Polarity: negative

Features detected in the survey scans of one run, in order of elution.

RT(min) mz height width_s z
12.22 265.142 1.1e1 8 -
12.22 143.866 6.9e0 4 -
12.23 405.263 2.5e1 5 -
12.24 114.934 1.3e1 3 -
12.24 141.869 1.3e1 7 -
12.25 160.842 4.5e1 5 -
12.25 485.283 3.5e1 9 -
12.25 135.902 6.1e0 5 -
12.26 127.868 2.0e1 3 -
12.26 117.924 1.4e1 4 -
12.26 178.981 9.8e0 4 -
12.27 168.834 5.2e1 9 -
12.28 183.014 1.2e1 4 -
12.29 174.828 3.1e1 7 -
12.29 297.230 7.1e0 6 -
12.30 162.840 4.2e1 4 -
12.30 164.836 1.5e1 6 -
12.30 178.840 8.1e0 5 -
12.31 187.858 1.0e1 7 -
12.33 164.839 1.7e1 4 -
12.33 503.069 1.0e1 7 -
12.34 134.885 4.4e1 7 -
12.34 162.836 3.9e1 7 -
12.34 140.867 6.1e0 2 -
12.34 118.897 5.9e0 6 -
12.34 279.172 5.1e0 3 -
12.35 159.864 9.3e0 3 -
12.35 118.992 9.7e0 6 -
12.36 511.956 1.7e1 4 -
12.36 201.806 9.1e0 4 -
12.37 513.956 1.4e1 4 -
12.37 112.981 8.3e0 6 -
12.38 155.865 6.1e0 3 -
12.40 183.010 1.3e1 7 -
12.40 102.952 1.1e1 7 -
12.40 318.726 1.1e1 5 -
12.41 136.873 3.4e1 3 -
12.41 114.930 1.0e1 3 -
12.42 100.930 3.1e1 27 -
12.42 127.870 2.2e1 8 -
12.42 179.838 8.1e0 5 -
12.43 164.835 2.1e1 12 -
12.43 405.264 1.7e1 5 -
12.43 180.861 1.4e1 3 -
12.43 112.986 1.1e1 7 -
12.43 162.986 8.1e0 4 -
12.44 153.870 8.1e0 5 -
12.44 339.185 6.3e0 5 -
12.45 117.926 1.6e1 6 -
12.46 197.808 6.3e1 14 -
12.46 162.839 4.7e1 15 -
12.46 199.852 9.1e0 7 -
12.46 180.867 8.4e0 5 -
12.46 157.867 5.1e0 4 -
12.47 485.278 4.8e1 13 -
12.47 174.831 3.3e1 11 -
12.47 138.873 1.6e1 4 -
12.47 129.868 9.1e0 7 -
12.50 511.951 1.3e1 2 -
12.50 143.859 7.1e0 6 -
12.51 125.870 2.8e1 4 -
12.51 138.869 2.2e1 4 -
12.51 118.992 8.4e0 3 -
12.52 241.795 8.1e0 5 -
12.52 405.270 1.7e1 4 -
12.52 182.859 9.4e0 3 -
12.53 160.843 5.1e1 5 -
12.54 140.866 8.0e0 6 -
12.55 199.804 4.1e1 17 -
12.55 135.888 7.3e0 4 -
12.57 199.852 8.1e0 4 -
12.57 176.833 1.5e1 4 -
12.57 513.940 9.1e0 3 -
12.59 125.874 2.3e1 4 -
12.59 125.923 1.1e1 7 -
12.60 279.161 1.0e1 12 -
12.60 171.839 8.1e0 6 -
12.62 117.928 2.3e1 12 -
12.62 279.161 1.0e1 12 -
12.63 485.277 5.7e1 8 -
12.64 164.840 2.1e1 5 -
12.66 102.943 1.0e1 8 -
12.66 263.159 8.1e0 7 -
12.68 316.732 1.4e1 6 -
12.68 511.949 1.4e1 4 -
12.68 208.829 1.5e1 4 -
12.68 523.988 7.1e0 4 -
12.70 513.960 1.7e1 4 -
12.70 176.825 1.1e1 5 -
12.70 118.991 1.0e1 3 -
12.71 183.021 1.1e1 4 -
12.71 162.975 7.2e0 5 -
12.73 138.870 2.0e1 3 -
12.74 162.836 3.9e1 8 -
12.74 311.166 5.2e1 37 -
12.74 114.934 1.2e1 4 -
12.74 206.822 6.1e0 5 -
12.76 313.173 7.1e0 4 -
12.76 177.840 5.2e0 4 -
12.77 153.871 9.1e0 3 -
12.77 114.931 7.1e0 6 -
12.78 125.871 1.9e1 6 -
12.78 176.832 1.7e1 4 -
12.79 199.806 3.2e1 12 -
12.79 163.865 9.5e0 6 -
12.79 146.935 5.2e0 4 -
12.79 127.867 1.4e1 15 -
12.79 135.890 6.1e0 4 -
12.80 197.806 6.2e1 26 -
12.80 100.929 2.9e1 8 -
12.81 164.837 1.8e1 6 -
12.81 206.968 8.6e0 10 -
12.82 136.892 1.9e1 3 -
12.84 195.811 4.9e1 18 -
12.84 174.828 4.5e1 23 -
12.84 125.869 2.2e1 11 -
12.85 102.950 1.3e1 16 -
12.85 134.892 4.1e1 8 -
12.85 117.929 1.9e1 6 -
12.85 344.860 6.1e0 5 -
12.85 143.861 5.1e0 3 -
12.86 176.828 1.0e1 2 -
12.87 316.736 1.4e1 7 -
12.87 312.168 9.1e0 3 -
12.88 405.261 1.6e1 9 -
12.89 162.836 3.3e1 2 -
12.89 184.851 5.4e0 6 -
12.90 328.752 6.1e0 3 -
12.90 310.173 7.1e0 5 -
12.91 102.909 6.4e0 4 -
12.92 195.809 4.1e1 8 -
12.92 299.257 1.8e1 6 -
12.92 206.971 9.1e0 3 -
12.93 486.284 3.1e1 7 -
12.93 101.928 7.7e0 5 -
12.93 118.928 6.1e0 5 -
12.94 163.868 1.0e1 6 -
12.94 171.830 7.3e0 3 -
12.95 160.839 4.2e1 8 -
12.95 134.888 3.8e1 4 -
12.95 102.944 1.5e1 12 -
12.96 183.013 1.3e1 8 -
12.96 140.862 7.2e0 2 -
12.97 199.801 2.5e1 5 -
12.97 138.871 2.0e1 6 -
12.97 141.863 8.1e0 5 -
12.98 312.734 8.1e0 3 -
12.99 135.897 8.1e0 5 -
13.00 324.748 7.1e0 6 -
13.01 136.878 2.9e1 3 -
13.01 299.259 2.8e1 4 -
13.01 117.924 2.4e1 11 -
13.02 100.930 3.5e1 15 -
13.03 316.730 1.7e1 8 -
13.03 161.860 1.1e1 4 -
13.04 197.808 4.4e1 4 -
13.05 112.986 1.0e1 8 -
13.05 171.837 7.3e0 5 -
13.06 164.840 1.3e1 9 -
13.06 314.729 1.1e1 3 -
13.06 101.927 8.7e0 4 -
13.07 311.168 3.8e1 12 -
13.07 180.859 1.0e1 5 -
13.08 140.869 9.1e0 4 -
13.09 322.762 8.6e0 6 -
13.10 160.844 3.1e1 8 -
13.10 178.864 1.0e1 5 -
13.10 326.744 5.1e0 5 -
13.11 199.805 2.7e1 8 -
13.11 162.842 2.2e1 3 -
13.11 125.872 1.6e1 3 -
13.12 178.973 6.1e0 3 -
13.12 127.867 1.2e1 6 -
13.12 114.930 1.0e1 4 -
13.12 125.930 5.1e0 6 -
13.13 264.168 2.0e1 10 -
13.14 174.830 3.9e1 3 -
13.14 183.015 1.1e1 5 -
13.15 405.275 2.2e1 11 -
13.15 713.173 9.1e0 6 -
13.16 117.927 2.3e1 15 -
13.16 159.867 1.4e1 7 -
13.16 163.859 9.9e0 3 -
13.16 118.898 6.8e0 3 -
13.17 176.824 1.2e1 6 -
13.19 197.808 5.0e1 19 -
13.19 182.865 1.5e1 4 -
13.19 118.924 1.2e1 3 -
13.21 113.926 8.2e0 6 -
13.22 134.888 5.3e1 11 -
13.22 153.869 8.1e0 4 -
13.22 171.836 7.1e0 4 -
13.23 162.837 3.4e1 13 -
13.23 318.723 1.1e1 4 -
13.23 127.873 1.0e1 5 -
13.23 128.931 6.1e0 4 -
13.25 199.801 2.4e1 15 -
13.26 325.181 1.3e1 6 -
13.26 164.835 1.1e1 5 -
13.26 162.981 7.1e0 5 -
13.27 102.947 1.3e1 5 -
13.28 118.930 1.2e1 3 -
13.28 318.717 1.0e1 3 -
13.28 100.931 3.2e1 8 -
13.29 114.932 1.2e1 4 -
13.31 312.177 5.1e0 5 -
13.31 713.176 5.1e0 4 -
13.32 137.008 2.9e1 18 -
13.33 136.874 3.3e1 5 -
13.34 195.809 3.3e1 8 -
13.34 160.845 2.5e1 8 -
13.34 174.866 8.6e0 7 -
13.34 160.838 3.0e1 10 -
13.34 184.861 6.1e0 4 -
13.35 173.830 8.4e0 4 -
13.35 135.895 7.1e0 6 -
13.37 208.824 1.3e1 6 -
13.38 324.762 1.4e1 5 -
13.38 125.874 1.3e1 6 -
13.38 127.869 9.1e0 3 -
13.39 117.927 2.3e1 4 -
13.39 118.893 7.1e0 5 -
13.39 178.864 1.2e1 3 -
13.40 138.865 1.8e1 5 -
13.40 309.164 6.1e0 5 -
13.41 118.998 6.1e0 4 -
13.43 174.827 4.5e1 16 -
13.43 134.893 4.0e1 6 -
13.43 311.168 1.7e1 5 -
13.43 161.864 1.4e1 7 -
13.43 125.870 1.2e1 11 -
13.43 151.871 6.1e0 3 -
13.43 592.243 6.1e0 6 -
13.44 160.841 2.8e1 10 -
13.44 316.724 1.3e1 3 -
13.45 100.929 3.8e1 9 -
13.45 162.840 2.9e1 11 -
13.45 199.805 1.6e1 4 -
13.45 141.864 9.1e0 5 -
13.45 127.875 1.2e1 4 -
13.45 114.928 8.1e0 5 -
13.46 272.799 6.1e0 4 -
13.47 325.192 1.2e1 4 -
13.48 314.730 9.3e0 4 -
13.48 118.897 9.1e0 10 -
13.48 465.347 9.1e0 3 -
13.49 293.179 1.3e1 4 -
13.49 344.863 7.1e0 5 -
13.50 162.980 7.1e0 4 -
13.50 174.829 4.9e1 10 -
13.50 199.802 2.6e1 6 -
13.51 136.871 1.8e1 5 -
13.51 125.928 7.6e0 12 -
13.51 925.218 5.1e0 5 -
13.53 159.867 1.5e1 5 -
13.53 112.987 1.0e1 6 -
13.53 208.817 9.1e0 6 -
13.53 270.859 8.1e0 5 -
13.56 314.738 1.2e1 2 -
13.57 199.848 1.5e1 5 -
13.57 451.315 1.0e1 5 -
13.58 485.283 5.5e1 5 -
13.58 153.861 5.1e0 4 -
13.60 134.888 5.3e1 6 -
13.60 162.839 2.4e1 9 -
13.61 197.806 3.8e1 19 -
13.61 486.275 1.9e1 8 -
13.61 138.870 1.8e1 6 -
13.61 353.199 1.6e1 6 -
13.61 318.720 1.1e1 6 -
13.61 102.910 6.1e0 6 -
13.61 195.807 2.8e1 4 -
13.62 159.871 1.2e1 3 -
13.63 160.844 2.6e1 11 -
13.63 199.802 1.6e1 5 -
13.64 136.870 2.8e1 5 -
13.66 173.830 1.3e1 11 -
13.67 176.824 1.4e1 8 -
13.67 297.730 5.1e0 5 -
13.67 117.925 2.1e1 3 -
13.68 339.197 1.7e1 7 -
13.68 180.864 1.5e1 4 -
13.68 314.727 1.3e1 6 -
13.68 120.904 6.1e0 5 -
13.69 174.825 4.0e1 5 -
13.69 178.861 1.6e1 5 -
13.70 485.278 6.1e1 8 -
13.70 320.714 1.0e1 6 -
13.71 353.202 1.6e1 5 -
13.71 406.262 7.1e0 4 -
13.72 325.187 1.4e1 5 -
13.72 162.839 2.0e1 4 -
13.73 306.744 7.1e0 5 -
13.74 113.923 5.4e0 5 -
13.75 174.830 5.0e1 5 -
13.75 114.935 1.7e1 4 -
13.76 263.166 2.4e1 5 -
13.76 118.924 1.0e1 7 -
13.76 451.318 7.1e0 4 -
13.77 293.176 1.2e1 4 -
13.77 164.831 7.1e0 3 -
13.78 353.199 2.5e1 4 -
13.78 159.865 1.3e1 3 -
13.79 197.804 2.2e1 9 -
13.79 160.838 2.1e1 4 -
13.79 153.869 7.1e0 8 -
13.80 136.876 3.4e1 7 -
13.81 174.827 5.0e1 7 -
13.81 128.930 9.1e0 5 -
13.82 137.005 2.3e1 7 -
13.82 486.292 1.5e1 2 -
13.82 318.722 1.2e1 5 -
13.82 183.001 7.1e0 4 -
13.83 182.864 1.1e1 4 -
13.86 699.472 6.1e0 5 -
13.86 120.900 5.2e0 3 -
13.87 208.822 1.6e1 11 -
13.88 134.891 3.7e1 5 -
13.88 128.929 9.1e0 3 -
13.89 197.807 3.3e1 6 -
13.89 199.851 1.8e1 7 -
13.89 180.863 1.6e1 5 -
13.89 161.867 1.0e1 7 -
13.89 192.828 8.1e0 4 -
13.89 263.163 2.8e1 4 -
13.89 118.923 1.5e1 5 -
13.90 162.842 2.0e1 9 -
13.90 114.933 1.6e1 8 -
13.90 465.314 1.1e1 6 -
13.90 146.900 5.1e0 4 -
13.91 100.931 5.2e1 20 -
13.91 353.191 1.6e1 4 -
13.91 293.176 1.5e1 6 -
13.91 494.100 6.6e0 2 -
13.91 1005.241 5.1e0 5 -
13.92 925.259 6.1e0 5 -
13.93 195.810 2.5e1 6 -
13.93 162.835 2.0e1 11 -
13.93 451.316 1.6e1 3 -
13.93 481.320 1.2e1 5 -
13.94 117.922 2.5e1 4 -
13.94 118.904 7.4e0 3 -
13.95 406.267 1.4e1 4 -
13.95 159.869 1.3e1 4 -
13.95 200.851 1.1e1 6 -
13.96 485.283 3.1e1 3 -
13.97 197.804 2.0e1 5 -
13.98 325.175 2.6e1 6 -
13.98 180.862 1.5e1 4 -
13.98 114.936 1.2e1 7 -
13.98 202.920 7.1e0 3 -
13.99 136.872 3.3e1 4 -
13.99 713.178 1.1e1 5 -
14.00 117.925 2.4e1 6 -
14.00 197.809 2.5e1 4 -
14.01 134.888 5.0e1 7 -
14.01 481.328 1.4e1 3 -
14.01 125.869 1.1e1 6 -
14.01 118.899 9.8e0 4 -
14.02 316.725 1.3e1 6 -
14.02 182.854 1.3e1 8 -
14.02 264.171 8.1e0 6 -
14.03 127.868 1.0e1 3 -
14.04 263.159 3.4e1 5 -
14.05 125.926 1.0e1 7 -
14.05 447.253 9.1e0 4 -
14.05 120.897 7.1e0 6 -
14.06 606.269 5.2e0 4 -
14.07 178.860 1.1e1 5 -
14.07 101.929 1.0e1 8 -
14.09 195.814 2.2e1 3 -
14.09 293.177 1.9e1 5 -
14.11 134.894 4.6e1 12 -
14.11 199.852 2.5e1 13 -
14.11 270.863 5.1e0 5 -
14.11 405.270 5.2e1 4 -
14.11 174.826 4.2e1 7 -
14.11 465.330 1.2e1 5 -
14.12 125.928 1.7e1 4 -
14.12 112.983 9.1e0 7 -
14.13 197.805 2.4e1 6 -
14.14 182.860 1.6e1 6 -
14.14 173.825 6.1e0 4 -
14.15 137.007 2.2e1 18 -
14.15 208.826 1.6e1 5 -
14.15 312.737 6.1e0 5 -
14.16 485.283 3.6e1 5 -
14.16 117.925 3.1e1 10 -
14.17 411.239 1.0e1 4 -
14.18 325.180 3.0e1 10 -
14.19 180.859 2.1e1 13 -
14.21 195.811 2.3e1 11 -
14.21 138.869 2.1e1 13 -
14.21 451.329 1.6e1 7 -
14.22 314.738 2.0e1 6 -
14.22 102.932 1.4e1 3 -
14.22 485.279 3.8e1 4 -
14.22 407.271 8.1e0 5 -
14.22 112.979 8.1e0 5 -
14.23 114.934 1.7e1 11 -
